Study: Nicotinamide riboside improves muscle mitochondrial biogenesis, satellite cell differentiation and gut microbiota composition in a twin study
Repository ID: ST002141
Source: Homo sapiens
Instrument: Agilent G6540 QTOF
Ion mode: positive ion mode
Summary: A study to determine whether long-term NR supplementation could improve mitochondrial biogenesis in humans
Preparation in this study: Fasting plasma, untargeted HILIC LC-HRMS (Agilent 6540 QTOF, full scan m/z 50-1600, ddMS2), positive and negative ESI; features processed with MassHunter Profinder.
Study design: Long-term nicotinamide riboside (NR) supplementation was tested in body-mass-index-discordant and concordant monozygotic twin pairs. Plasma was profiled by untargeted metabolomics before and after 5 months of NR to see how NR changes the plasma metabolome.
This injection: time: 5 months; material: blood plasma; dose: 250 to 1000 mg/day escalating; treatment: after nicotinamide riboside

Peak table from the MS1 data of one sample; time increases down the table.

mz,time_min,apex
114.055,3.99,7.1e2
280.237,3.99,5.7e2
428.385,3.99,4.2e2
227.174,4.00,1.2e3
513.418,4.00,7.5e2
139.050,4.00,7.2e2
243.134,4.00,4.3e2
440.380,4.00,4.0e2
408.332,4.00,4.0e2
454.374,4.00,3.9e2
168.123,4.01,6.9e2
115.087,4.01,4.9e2
209.166,4.01,4.2e2
193.143,4.02,7.9e2
237.233,4.02,7.3e2
453.346,4.02,4.3e2
157.134,4.03,7.3e2
153.103,4.04,3.8e2
204.170,4.05,9.9e2
266.222,4.05,9.1e2
118.487,4.05,5.4e2
601.471,4.05,4.7e2
210.158,4.05,4.0e2
261.181,4.06,1.0e3
316.323,4.07,5.9e2
192.138,4.08,2.0e3
336.311,4.08,8.7e2
347.316,4.08,3.8e2
111.091,4.09,5.2e2
98.919,4.09,3.9e2
90.935,4.10,4.8e2
396.356,4.10,4.2e2
679.511,4.11,1.1e3
174.124,4.11,7.9e2
351.328,4.11,4.4e2
185.165,4.11,4.0e2
145.985,4.12,5.7e2
131.161,4.12,5.2e2
585.480,4.12,4.6e2
155.117,4.12,4.0e2
143.118,4.13,1.2e3
708.498,4.13,4.6e2
222.114,4.13,4.4e2
496.342,4.13,4.4e2
196.144,4.13,4.2e2
223.156,4.13,4.2e2
242.222,4.14,7.3e2
152.070,4.14,6.9e2
211.146,4.14,5.3e2
325.200,4.14,4.1e2
146.092,4.15,1.1e3
339.346,4.15,1.0e3
199.129,4.15,7.4e2
175.072,4.15,6.5e2
428.384,4.15,4.3e2
181.133,4.15,4.2e2
188.127,4.16,1.1e3
382.378,4.16,5.4e2
295.214,4.16,4.8e2
209.138,4.16,4.2e2
109.076,4.18,6.1e2
139.123,4.19,1.5e3
556.438,4.19,1.3e3
129.102,4.19,1.1e3
541.450,4.19,8.0e2
266.223,4.19,7.8e2
453.398,4.19,7.7e2
114.065,4.19,5.5e2
364.308,4.19,5.3e2
210.163,4.19,4.9e2
422.348,4.19,4.2e2
175.145,4.20,5.6e2
140.067,4.20,4.0e2
629.501,4.21,4.1e2
197.126,4.21,3.7e2
103.054,4.22,9.6e2
158.153,4.22,8.3e2
333.300,4.22,6.4e2
257.222,4.22,5.5e2
496.335,4.22,4.8e2
454.374,4.22,4.0e2
149.060,4.23,1.5e3
828.532,4.23,7.7e2
391.342,4.23,6.5e2
585.131,4.23,6.4e2
237.171,4.23,5.3e2
279.160,4.23,4.8e2
537.535,4.24,9.5e2
168.123,4.24,8.7e2
377.325,4.24,8.3e2
210.049,4.24,8.0e2
126.065,4.24,4.5e2
171.149,4.24,4.4e2
208.135,4.24,4.3e2
199.180,4.24,3.8e2
175.108,4.25,1.2e3
351.328,4.25,4.4e2
226.181,4.25,4.2e2
244.191,4.26,9.5e2
193.143,4.26,7.7e2
615.487,4.26,6.1e2
170.129,4.26,5.5e2
184.144,4.26,4.7e2
181.169,4.26,4.6e2
272.234,4.26,4.3e2
276.195,4.27,7.1e2
153.101,4.27,4.8e2
392.287,4.27,4.4e2
384.347,4.28,1.1e3
428.337,4.28,7.4e2
378.323,4.28,5.1e2
227.174,4.29,1.0e3
210.159,4.29,7.5e2
243.208,4.29,6.0e2
80.947,4.29,5.5e2
364.143,4.29,5.4e2
89.059,4.29,4.4e2
182.137,4.29,3.8e2
429.338,4.29,3.8e2
337.143,4.30,1.5e3
447.203,4.30,1.1e3
794.549,4.30,1.0e3
172.098,4.30,8.5e2
408.179,4.30,6.8e2
388.253,4.30,4.1e2
391.285,4.31,1.4e3
394.163,4.31,9.4e2
385.349,4.31,4.4e2
238.191,4.31,3.9e2
158.067,4.32,1.2e3
312.157,4.32,7.0e2
222.109,4.32,5.0e2
249.135,4.33,1.4e3
122.093,4.33,6.3e2
491.109,4.33,4.4e2
402.103,4.33,4.1e2
202.119,4.33,4.1e2
350.110,4.33,3.8e2
249.062,4.34,2.1e3
170.060,4.34,1.8e3
142.066,4.34,1.4e3
688.171,4.34,1.1e3
218.094,4.34,8.3e2
196.022,4.34,7.6e2
312.153,4.34,6.9e2
667.193,4.34,5.8e2
568.232,4.34,3.8e2
115.055,4.35,1.4e3
117.058,4.35,1.4e3
265.036,4.35,1.0e3
541.233,4.35,7.3e2
432.119,4.35,7.1e2
475.132,4.35,6.2e2
280.237,4.35,5.2e2
213.197,4.35,5.1e2
704.156,4.35,4.9e2
473.135,4.35,4.1e2
446.135,4.35,4.0e2
125.071,4.35,3.8e2
115.086,4.36,1.9e3
158.082,4.36,1.1e3
375.098,4.36,1.0e3
377.330,4.36,7.8e2
702.164,4.36,7.3e2
520.057,4.36,7.1e2
156.112,4.36,7.0e2
136.075,4.36,6.6e2
867.547,4.36,5.4e2
203.064,4.36,5.3e2
289.293,4.36,4.7e2
196.147,4.36,4.4e2
212.144,4.37,9.7e2
430.162,4.37,6.3e2
227.155,4.37,5.6e2
204.125,4.37,5.3e2
392.293,4.37,3.8e2
72.081,4.38,1.2e3
210.163,4.38,6.6e2
157.133,4.38,6.5e2
708.497,4.38,4.6e2
208.168,4.38,3.9e2
188.128,4.39,5.8e2
114.056,4.40,1.4e3
398.375,4.40,4.2e2
380.257,4.40,4.2e2
585.477,4.40,4.1e2
141.102,4.41,4.7e2
565.566,4.42,6.4e2
347.316,4.42,4.9e2
281.195,4.42,4.6e2
224.128,4.43,1.2e3
195.185,4.43,5.5e2
197.128,4.43,4.4e2
204.122,4.44,7.6e2
237.170,4.44,7.0e2
336.316,4.44,6.9e2
145.985,4.44,5.0e2
283.177,4.44,4.6e2
440.385,4.44,4.2e2
483.411,4.45,7.1e2
256.174,4.45,5.7e2
208.135,4.45,5.6e2
382.380,4.46,9.9e2
377.326,4.46,8.2e2
664.458,4.46,7.3e2
378.328,4.46,6.9e2
251.184,4.46,6.5e2
282.278,4.46,5.8e2
538.538,4.46,4.5e2
223.154,4.47,6.8e2
410.348,4.47,4.3e2
178.087,4.48,1.9e3
263.140,4.48,9.5e2
171.147,4.48,5.7e2
179.126,4.48,5.0e2
422.350,4.48,3.8e2
319.285,4.49,4.1e2
141.066,4.49,4.0e2
381.341,4.50,5.0e2
109.076,4.50,5.0e2
181.168,4.50,4.6e2
290.284,4.50,3.8e2
202.119,4.51,7.7e2
141.102,4.51,3.7e2
336.318,4.52,5.9e2
89.060,4.52,4.0e2
158.068,4.53,1.8e3
392.287,4.53,7.7e2
394.164,4.53,6.9e2
69.070,4.53,5.5e2
528.437,4.53,5.2e2
391.342,4.53,4.8e2
257.224,4.53,4.4e2
209.137,4.53,4.4e2
337.142,4.54,1.4e3
644.399,4.54,1.3e3
794.547,4.54,9.6e2
351.330,4.54,7.8e2
408.181,4.54,7.2e2
311.312,4.54,6.6e2
923.010,4.54,5.4e2
365.345,4.54,5.4e2
435.322,4.54,4.9e2
469.434,4.54,4.3e2
659.516,4.54,4.3e2
156.114,4.55,8.2e2
222.111,4.55,5.3e2
158.964,4.55,4.9e2
234.222,4.55,4.8e2
565.568,4.55,3.9e2
172.104,4.55,3.8e2
180.049,4.56,9.2e2
222.113,4.56,7.1e2
359.124,4.56,7.1e2
158.154,4.56,4.0e2
105.954,4.58,8.2e2
295.211,4.58,7.6e2
311.314,4.58,4.7e2
171.150,4.58,4.4e2
243.134,4.58,4.3e2
688.520,4.59,4.2e2
175.109,4.60,6.2e2
347.313,4.60,4.7e2
382.378,4.61,8.7e2
615.487,4.61,4.6e2
179.127,4.61,4.2e2
707.490,4.62,8.9e2
59.060,4.62,7.9e2
208.132,4.62,6.6e2
203.063,4.62,5.2e2
150.112,4.62,4.8e2
104.071,4.62,4.8e2
122.081,4.63,2.0e3
224.129,4.63,1.3e3
239.149,4.63,1.2e3
256.175,4.63,7.4e2
428.382,4.63,5.9e2
210.160,4.63,5.3e2
225.128,4.63,4.9e2
199.180,4.63,3.8e2
241.154,4.64,1.0e3
272.235,4.64,4.7e2
557.448,4.64,4.5e2
96.921,4.64,4.1e2
181.133,4.64,3.7e2
377.326,4.65,9.7e2
111.055,4.65,4.2e2
142.096,4.66,9.2e2
80.947,4.66,8.5e2
243.287,4.67,6.2e2
644.494,4.67,4.2e2
1315.742,4.69,9.9e2
501.375,4.69,4.9e2
304.101,4.70,1.5e3
940.815,4.70,1.2e3
429.316,4.70,9.8e2
487.356,4.70,9.0e2
531.384,4.70,7.8e2
1111.782,4.71,8.8e2
975.307,4.71,5.4e2
1485.225,4.71,3.8e2
132.003,4.73,2.0e3
385.290,4.73,7.4e2
413.321,4.73,6.7e2
77.244,4.73,4.2e2
772.850,4.73,4.2e2
399.306,4.74,1.3e3
1076.785,4.74,1.3e3
443.333,4.74,1.1e3
65.019,4.74,1.1e3
457.347,4.74,6.3e2
736.856,4.74,6.2e2
1043.294,4.74,6.0e2
473.343,4.74,5.6e2
369.296,4.74,5.5e2
77.070,4.74,5.1e2
668.867,4.74,4.7e2
341.264,4.74,4.4e2
873.326,4.74,4.3e2
228.955,4.75,1.0e3
635.875,4.75,8.6e2
1009.303,4.75,6.5e2
575.408,4.75,4.2e2
1416.721,4.76,1.1e3
1383.227,4.76,7.2e2
1145.277,4.76,6.1e2
92.980,4.76,5.6e2
1587.193,4.76,4.6e2
1417.212,4.76,4.4e2
406.323,4.76,3.9e2
1348.736,4.77,1.2e3
1008.801,4.77,1.2e3
907.824,4.77,1.1e3
804.840,4.77,8.8e2
1111.286,4.77,7.8e2
1519.204,4.77,7.0e2
1179.270,4.77,6.3e2
1553.202,4.77,6.3e2
1281.250,4.77,6.0e2
450.318,4.77,5.7e2
1144.774,4.78,1.4e3
1212.762,4.78,1.1e3
259.151,4.78,5.9e2
1213.261,4.78,5.8e2
1077.291,4.78,5.6e2
1485.212,4.78,4.5e2
217.104,4.79,1.4e3
1280.749,4.79,1.4e3
1484.709,4.79,1.1e3
1552.699,4.79,8.8e2
771.849,4.79,8.7e2
355.281,4.79,8.2e2
1247.253,4.79,6.8e2
195.185,4.79,5.0e2
1417.726,4.79,4.4e2
941.315,4.79,4.0e2
1315.250,4.80,5.1e2
261.130,4.80,4.6e2
237.230,4.80,4.2e2
483.404,4.81,5.2e2
969.798,4.81,4.1e2
1356.730,4.81,4.0e2
1173.757,4.81,3.8e2
571.456,4.82,5.6e2
1560.698,4.82,3.9e2
608.875,4.83,1.5e3
1288.742,4.83,5.0e2
215.124,4.83,4.5e2
1424.725,4.83,4.4e2
1304.710,4.83,4.2e2
173.079,4.84,2.1e3
964.779,4.84,7.4e2
1100.752,4.84,7.1e2
255.097,4.84,7.0e2
744.845,4.84,6.2e2
1220.754,4.84,5.3e2
157.133,4.84,5.2e2
472.900,4.84,5.0e2
1372.696,4.84,5.0e2
138.055,4.84,4.9e2
1440.685,4.84,4.7e2
1084.780,4.84,4.6e2
828.806,4.85,8.9e2
250.178,4.85,8.6e2
896.795,4.85,7.9e2
360.323,4.85,7.6e2
1168.741,4.85,6.8e2
1032.764,4.85,6.1e2
1016.804,4.85,5.7e2
948.813,4.85,5.5e2
1152.775,4.85,5.1e2
1102.759,4.85,4.0e2
1508.678,4.85,4.0e2
122.094,4.85,3.9e2
760.820,4.86,8.6e2
125.032,4.86,7.1e2
527.432,4.86,6.1e2
898.789,4.86,4.0e2
600.465,4.87,7.2e2
133.032,4.88,1.5e3
